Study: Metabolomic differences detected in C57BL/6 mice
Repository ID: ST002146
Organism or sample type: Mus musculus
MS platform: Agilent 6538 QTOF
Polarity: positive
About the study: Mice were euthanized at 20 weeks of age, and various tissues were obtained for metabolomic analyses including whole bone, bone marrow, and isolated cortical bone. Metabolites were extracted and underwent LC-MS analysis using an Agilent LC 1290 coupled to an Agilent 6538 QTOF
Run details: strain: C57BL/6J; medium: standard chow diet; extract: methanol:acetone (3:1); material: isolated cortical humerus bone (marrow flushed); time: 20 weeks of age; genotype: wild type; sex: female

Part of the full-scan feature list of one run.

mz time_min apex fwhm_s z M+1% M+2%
126.961 13.67 2.4e3 27 - - -
156.135 13.67 1.2e3 15 - - -
108.957 13.70 3.4e3 14 - - -
161.977 13.70 1.3e3 19 - - -
226.158 13.70 1.2e3 7 - - -
305.148 13.72 2.1e3 23 - - -
110.067 13.74 1.8e3 46 - - -
166.128 13.74 1.5e3 27 - - -
250.174 13.74 1.2e3 76 - - -
305.154 13.79 1.4e3 20 - - -
107.965 13.81 5.5e3 479 - - -
139.104 13.81 1.1e3 8 - - -
215.119 13.83 1.4e3 25 - - -
214.915 13.86 2.7e3 45 - - -
108.961 13.86 2.7e3 11 - - -
120.968 13.86 2.7e3 44 - - -
289.155 13.88 1.3e3 30 - - -
220.880 13.90 2.0e3 19 - - -
177.955 13.90 1.4e3 48 - - -
116.928 13.92 1.4e3 8 - - -
160.982 13.95 2.5e3 29 - - -
267.113 13.97 1.4e3 18 - - -
237.869 13.99 1.3e3 23 - - -
111.940 14.01 1.8e3 8 - - -
231.905 14.01 1.6e3 37 - - -
285.276 14.04 2.0e3 25 - - -
205.905 14.04 1.5e3 75 - - -
305.148 14.04 1.5e3 12 - - -
162.916 14.04 1.4e3 20 - - -
226.948 14.06 2.1e3 71 - - -
193.923 14.06 1.9e3 15 - - -
116.069 14.06 1.2e3 10 - - -
116.973 14.06 1.1e3 10 - - -
134.891 14.08 2.6e3 50 - - -
256.902 14.08 1.4e3 30 - - -
240.953 14.08 1.3e3 19 - - -
143.995 14.11 1.9e3 29 - - -
142.974 14.20 3.4e3 45 - - -
126.961 14.22 2.0e3 16 - - -
111.940 14.24 1.5e3 11 - - -
137.102 14.26 2.9e3 11 - - -
138.994 14.26 1.3e3 38 - - -
301.134 14.31 1.6e3 25 - - -
217.097 14.33 4.0e3 19 - - -
276.886 14.33 1.1e3 15 - - -
162.123 14.38 1.6e3 16 - - -
114.955 14.40 1.8e3 8 - - -
231.900 14.42 1.7e3 14 - - -
201.883 14.42 1.2e3 12 - - -
177.955 14.45 1.1e3 12 - - -
116.069 14.47 1.3e3 15 - - -
137.106 14.51 3.0e3 59 - - -
285.276 14.51 1.9e3 27 - - -
1221.976 14.51 1.6e3 108 - - -
158.976 14.54 1.5e3 10 - - -
231.905 14.58 2.3e3 67 - - -
114.951 14.58 1.8e3 18 - - -
111.943 14.58 1.5e3 46 - - -
245.095 14.61 1.8e3 50 - - -
166.128 14.61 1.6e3 52 - - -
256.896 14.61 1.2e3 14 - - -
161.101 14.61 1.2e3 23 - - -
239.234 14.63 1.1e3 16 - - -
285.271 14.65 2.2e3 41 - - -
240.953 14.65 1.6e3 12 - - -
214.915 14.67 3.2e3 139 - - -
328.860 14.70 1.1e3 35 - - -
204.884 14.74 1.6e3 44 - - -
111.940 14.74 1.5e3 18 - - -
110.067 14.76 1.6e3 27 - - -
246.906 14.76 1.3e3 25 - - -
114.955 14.76 1.2e3 10 - - -
183.971 14.79 1.2e3 64 - - -
123.962 14.81 2.3e3 11 - - -
297.158 14.83 1.8e3 11 - - -
301.134 14.88 2.1e3 44 - - -
173.076 14.90 1.4e3 10 - - -
226.948 14.92 2.3e3 45 - - -
425.210 14.92 1.2e3 75 - - -
239.234 14.92 1.2e3 50 - - -
305.154 14.95 1.9e3 45 - - -
285.271 14.99 2.3e3 56 - - -
114.951 15.06 1.7e3 22 - - -
120.964 15.08 3.3e3 52 - - -
142.974 15.08 3.1e3 16 - - -
126.965 15.08 1.5e3 12 - - -
111.943 15.08 1.4e3 15 - - -
245.095 15.08 1.3e3 5 - - -
134.887 15.10 2.5e3 18 - - -
110.945 15.10 1.7e3 7 - - -
221.874 15.13 1.1e3 10 - - -
193.923 15.15 1.6e3 11 - - -
205.905 15.20 1.6e3 34 - - -
158.972 15.20 1.3e3 10 - - -
300.910 15.22 1.2e3 23 - - -
102.951 15.24 1.6e3 63 - - -
137.106 15.26 2.5e3 40 - - -
111.940 15.26 1.5e3 44 - - -
243.888 15.31 1.3e3 10 - - -
134.891 15.33 1.5e3 26 - - -
166.128 15.35 1.3e3 42 - - -
116.973 15.35 1.2e3 11 - - -
250.174 15.38 1.2e3 110 - - -
226.901 15.40 1.7e3 20 - - -
245.095 15.45 1.6e3 16 - - -
267.261 15.45 1.4e3 40 - - -
110.067 15.45 1.2e3 31 - - -
128.948 15.47 1.1e3 11 - - -
110.941 15.49 1.9e3 23 - - -
243.936 15.49 1.6e3 15 - - -
267.113 15.49 1.3e3 38 - - -
193.923 15.51 1.5e3 18 - - -
142.945 15.54 2.5e3 12 - - -
120.968 15.56 2.1e3 11 - - -
217.097 15.58 4.3e3 27 - - -
297.164 15.60 1.4e3 102 - - -
204.884 15.67 1.3e3 18 - - -
301.134 15.72 1.9e3 128 - - -
143.995 15.74 2.1e3 18 - - -
132.899 15.74 1.1e3 11 - - -
305.154 15.76 2.0e3 29 - - -
240.958 15.79 1.1e3 19 - - -
120.968 15.81 2.8e3 19 - - -
141.957 15.83 2.2e3 35 - - -
99.998 15.85 1.7e3 41 - - -
111.943 15.88 1.6e3 34 - - -
220.932 15.88 1.6e3 29 - - -
324.886 15.88 1.1e3 26 - - -
141.953 15.92 2.9e3 12 - - -
109.099 15.92 1.3e3 35 - - -
123.962 15.94 2.3e3 11 - - -
161.977 15.94 1.7e3 19 - - -
193.923 15.94 1.6e3 12 - - -
214.141 15.94 1.3e3 19 - - -
162.916 15.94 1.1e3 20 - - -
243.936 15.97 1.3e3 46 - - -
285.276 16.01 2.1e3 38 - - -
114.955 16.01 2.1e3 19 - - -
116.973 16.01 1.7e3 26 - - -
217.103 16.04 4.5e3 42 - - -
108.961 16.04 1.7e3 10 - - -
102.951 16.04 1.2e3 11 - - -
218.915 16.04 1.2e3 57 - - -
120.078 16.06 1.2e3 15 - - -
158.972 16.08 1.5e3 18 - - -
214.136 16.10 1.5e3 25 - - -
173.076 16.10 1.5e3 18 - - -
297.164 16.10 1.2e3 22 - - -
240.953 16.13 1.7e3 74 - - -
138.097 16.15 6.1e3 23 - - -
136.057 16.17 2.5e3 12 - - -
133.004 16.17 1.2e3 26 - - -
116.973 16.19 1.8e3 18 - - -
120.964 16.22 2.9e3 19 - - -
285.271 16.22 2.1e3 16 - - -
134.093 16.24 2.1e3 31 - - -
248.893 16.24 1.8e3 31 - - -
177.955 16.24 1.3e3 15 - - -
296.882 16.24 1.3e3 15 - - -
204.884 16.24 1.2e3 12 - - -
110.941 16.26 1.7e3 50 - - -
305.154 16.26 1.5e3 22 - - -
132.899 16.29 1.2e3 8 - - -
102.940 16.33 1.3e3 14 - - -
183.971 16.33 1.1e3 49 - - -
166.133 16.38 1.3e3 11 - - -
246.906 16.38 1.2e3 25 - - -
111.943 16.40 1.3e3 10 - - -
269.129 16.40 1.2e3 14 - - -
147.028 16.44 3.2e3 49 - - -
124.959 16.47 3.0e3 10 - - -
142.974 16.47 2.7e3 29 - - -
285.271 16.49 2.8e3 35 1 22 -
277.210 16.49 1.4e3 61 - - -
114.955 16.53 1.8e3 10 - - -
143.991 16.56 1.6e3 11 - - -
289.119 16.56 1.4e3 25 - - -
220.927 16.58 1.7e3 23 - - -
111.940 16.58 1.6e3 25 - - -
126.961 16.58 1.5e3 20 - - -
134.887 16.60 2.1e3 18 - - -
269.129 16.60 1.5e3 20 - - -
296.888 16.63 1.3e3 41 - - -
138.097 16.65 3.8e3 10 - - -
205.905 16.65 1.3e3 10 - - -
215.119 16.67 1.6e3 23 - - -
258.247 16.69 1.2e3 50 - - -
162.123 16.69 1.1e3 15 - - -
120.964 16.72 3.4e3 18 - - -
226.901 16.72 1.9e3 18 - - -
116.928 16.72 1.4e3 16 - - -
193.923 16.74 2.1e3 15 - - -
105.008 16.74 1.3e3 20 - - -
193.928 16.76 1.7e3 14 - - -
248.893 16.76 1.1e3 83 - - -
285.276 16.78 2.2e3 8 - - -
126.957 16.78 2.1e3 31 - - -
110.941 16.78 1.8e3 7 - - -
291.187 16.78 1.1e3 44 - - -
178.024 16.81 1.6e3 15 - - -
137.106 16.83 2.0e3 25 - - -
420.832 16.83 1.2e3 14 - - -
224.909 16.83 1.1e3 16 - - -
296.882 16.85 1.1e3 18 - - -
110.067 16.88 1.6e3 83 - - -
183.971 16.92 1.2e3 35 - - -
297.158 16.92 1.1e3 26 - - -
142.974 16.94 3.4e3 42 - - -
243.936 16.94 1.2e3 18 - - -
267.261 16.94 1.2e3 41 - - -
246.900 16.97 1.4e3 52 - - -
148.110 16.97 1.3e3 15 - - -
319.219 16.97 1.2e3 40 - - -
143.991 16.99 1.1e3 8 - - -
174.874 16.99 1.1e3 7 - - -
174.143 17.01 3.2e3 221 - - -
301.140 17.01 1.6e3 23 - - -
282.897 17.01 1.2e3 16 - - -
193.923 17.03 1.9e3 14 - - -
305.154 17.03 1.3e3 38 - - -
294.896 17.06 2.0e3 69 - - -
114.951 17.08 1.6e3 15 - - -
99.998 17.10 2.4e3 72 - - -
245.095 17.13 1.5e3 14 - - -
132.899 17.13 1.2e3 11 - - -
138.101 17.15 3.9e3 11 - - -
120.078 17.15 1.2e3 91 - - -
296.888 17.15 1.1e3 18 - - -
141.957 17.17 3.0e3 12 - - -
120.964 17.19 5.0e3 37 - - -
143.995 17.19 1.5e3 12 - - -
381.291 17.19 1.4e3 97 - - -
111.940 17.19 1.2e3 12 - - -
347.125 17.19 1.1e3 10 - - -
134.093 17.22 1.4e3 56 - - -
147.028 17.24 3.5e3 185 - - -
240.953 17.26 2.1e3 35 - - -
224.909 17.28 1.2e3 11 - - -
282.897 17.31 1.3e3 11 - - -
296.882 17.31 1.2e3 8 - - -
137.102 17.33 2.0e3 22 - - -
114.088 17.33 1.3e3 71 - - -
205.905 17.33 1.2e3 11 - - -
204.884 17.33 1.2e3 18 - - -
226.901 17.35 2.1e3 16 - - -
117.931 17.35 1.8e3 8 - - -
218.915 17.35 1.3e3 14 - - -
126.961 17.37 2.1e3 15 - - -
128.948 17.37 1.9e3 45 - - -
116.106 17.37 1.1e3 11 - - -
160.176 17.40 1.5e3 22 - - -
267.266 17.40 1.4e3 19 - - -
143.995 17.42 1.7e3 117 - - -
296.888 17.42 1.2e3 11 - - -
291.187 17.42 1.1e3 19 - - -
152.115 17.44 1.3e3 19 - - -
193.928 17.47 2.1e3 29 - - -
297.164 17.47 1.6e3 10 - - -
267.113 17.47 1.2e3 8 - - -
111.940 17.51 1.5e3 16 - - -
130.155 17.53 2.1e3 41 - - -
102.951 17.53 1.9e3 20 - - -
126.124 17.56 2.3e3 18 - - -
137.102 17.56 1.8e3 15 - - -
102.940 17.56 1.5e3 10 - - -
158.972 17.58 2.4e3 56 - - -
256.902 17.58 1.4e3 11 - - -
110.056 17.58 1.3e3 11 - - -
217.097 17.60 3.9e3 16 - - -
198.909 17.60 2.1e3 84 - - -
160.982 17.60 1.9e3 38 - - -
239.234 17.60 1.4e3 67 - - -
123.962 17.62 4.6e3 19 - - -
116.106 17.62 1.4e3 5 - - -
200.901 17.62 1.3e3 16 - - -
109.099 17.62 1.1e3 34 - - -
285.276 17.65 2.9e3 44 - - -
250.174 17.67 1.2e3 101 - - -
121.968 17.69 1.1e3 7 - - -
116.973 17.72 2.9e3 59 - - -
218.915 17.72 1.4e3 22 - - -
112.046 17.72 1.3e3 27 - - -
137.106 17.74 1.7e3 10 - - -
105.008 17.74 1.1e3 54 - - -
126.957 17.76 1.9e3 18 - - -
161.977 17.78 1.4e3 31 - - -
142.974 17.81 2.9e3 34 - - -
285.276 17.83 2.6e3 15 - - -
220.932 17.83 1.7e3 25 - - -
158.976 17.85 2.5e3 22 - - -
215.119 17.85 1.2e3 14 - - -
420.832 17.85 1.1e3 33 - - -
99.998 17.87 2.2e3 8 - - -
243.936 17.87 1.4e3 14 - - -
305.154 17.87 1.2e3 11 - - -
277.210 17.94 1.2e3 34 - - -
254.866 17.94 1.1e3 18 - - -
102.951 17.97 1.7e3 23 - - -
269.129 17.97 1.4e3 54 - - -
205.905 17.99 1.3e3 38 - - -
244.915 18.01 3.5e3 222 - - -
125.984 18.01 1.9e3 61 - - -
102.937 18.01 1.8e3 25 - - -
245.095 18.01 1.6e3 14 - - -
183.971 18.01 1.5e3 37 - - -
150.929 18.01 1.3e3 11 - - -
158.972 18.03 1.7e3 15 - - -
134.887 18.08 3.3e3 12 - - -
301.140 18.08 1.4e3 8 - - -
297.164 18.10 1.5e3 48 - - -
198.909 18.10 1.5e3 20 - - -
316.794 18.10 1.3e3 79 - - -
133.004 18.12 2.1e3 29 - - -
117.931 18.12 1.8e3 41 - - -
289.155 18.12 1.5e3 46 - - -
258.247 18.15 1.1e3 98 - - -
231.900 18.17 1.7e3 8 - - -
267.119 18.17 1.3e3 18 - - -
209.978 18.17 1.2e3 57 - - -
305.148 18.17 1.2e3 11 - - -
204.889 18.24 1.7e3 29 - - -
200.901 18.24 1.3e3 12 - - -
193.923 18.26 2.8e3 42 - - -
285.276 18.26 2.4e3 15 - - -
111.940 18.31 2.0e3 18 - - -
121.968 18.31 1.8e3 38 - - -
134.093 18.31 1.2e3 48 - - -
120.964 18.33 6.8e3 33 - - -
138.097 18.33 3.3e3 20 - - -
107.006 18.33 3.0e3 143 - - -
102.937 18.33 2.4e3 8 - - -
114.955 18.35 3.3e3 71 - - -
125.984 18.35 2.2e3 30 - - -
239.234 18.35 1.6e3 7 - - -
267.113 18.37 1.3e3 16 - - -
192.937 18.40 4.8e3 180 - - -
193.923 18.44 3.8e3 19 - - -
134.891 18.44 3.6e3 54 - - -
220.932 18.44 2.0e3 29 - - -
110.056 18.44 1.3e3 25 - - -
158.972 18.46 2.5e3 12 - - -
245.095 18.46 1.5e3 40 - - -
134.887 18.51 3.5e3 12 - - -
285.271 18.51 2.9e3 22 - - -
231.905 18.51 1.2e3 101 - - -
111.943 18.53 2.1e3 22 - - -
172.861 18.53 1.7e3 12 - - -
277.210 18.53 1.6e3 11 - - -
240.953 18.56 2.2e3 99 - - -
160.176 18.56 1.4e3 40 - - -
114.088 18.56 1.2e3 15 - - -
215.083 18.58 1.1e3 11 - - -
161.977 18.60 2.3e3 90 - - -
196.962 18.60 1.2e3 22 - - -
166.936 18.62 3.6e3 200 - - -
158.976 18.62 2.1e3 10 - - -
138.994 18.65 3.5e3 202 - - -
134.988 18.65 1.4e3 11 - - -
110.067 18.67 1.7e3 25 - - -
266.954 18.69 2.0e3 19 - - -
178.024 18.69 2.0e3 112 - - -
270.912 18.69 1.9e3 26 - - -
141.109 18.69 1.5e3 31 - - -
342.231 18.69 1.2e3 106 - - -
172.856 18.71 1.6e3 16 - - -
289.119 18.71 1.2e3 11 - - -
210.906 18.71 1.1e3 7 - - -
215.119 18.74 1.7e3 29 - - -
198.909 18.74 1.4e3 48 - - -
316.794 18.74 1.2e3 15 - - -
285.276 18.76 2.4e3 65 - - -
180.904 18.76 1.1e3 12 - - -
136.057 18.78 3.7e3 277 - - -
420.832 18.78 1.4e3 19 - - -
205.905 18.78 1.1e3 19 - - -
108.957 18.81 4.7e3 185 - - -
148.906 18.81 2.5e3 34 - - -
1221.976 18.81 2.3e3 221 - - -
110.056 18.81 1.3e3 10 - - -
150.933 18.83 2.3e3 37 - - -
277.210 18.83 1.4e3 22 - - -
143.153 18.83 1.2e3 19 - - -
230.884 18.85 5.3e3 166 - - -
172.861 18.85 1.6e3 7 - - -
210.901 18.85 1.5e3 37 - - -
193.923 18.87 3.8e3 16 - - -
381.291 18.87 1.5e3 91 - - -
204.884 18.87 1.4e3 41 - - -
231.249 18.87 1.2e3 101 - - -
102.053 18.90 4.9e3 35 - - -
168.951 18.90 2.7e3 59 - - -
137.106 18.90 1.2e3 19 - - -
254.866 18.90 1.1e3 29 - - -
161.981 18.92 1.5e3 11 - - -
236.851 18.92 1.4e3 42 - - -
162.903 18.92 1.2e3 16 - - -
191.938 18.96 2.4e3 154 - - -
204.889 18.96 1.8e3 37 - - -
269.129 18.96 1.2e3 11 - - -
158.976 18.99 3.0e3 15 - - -
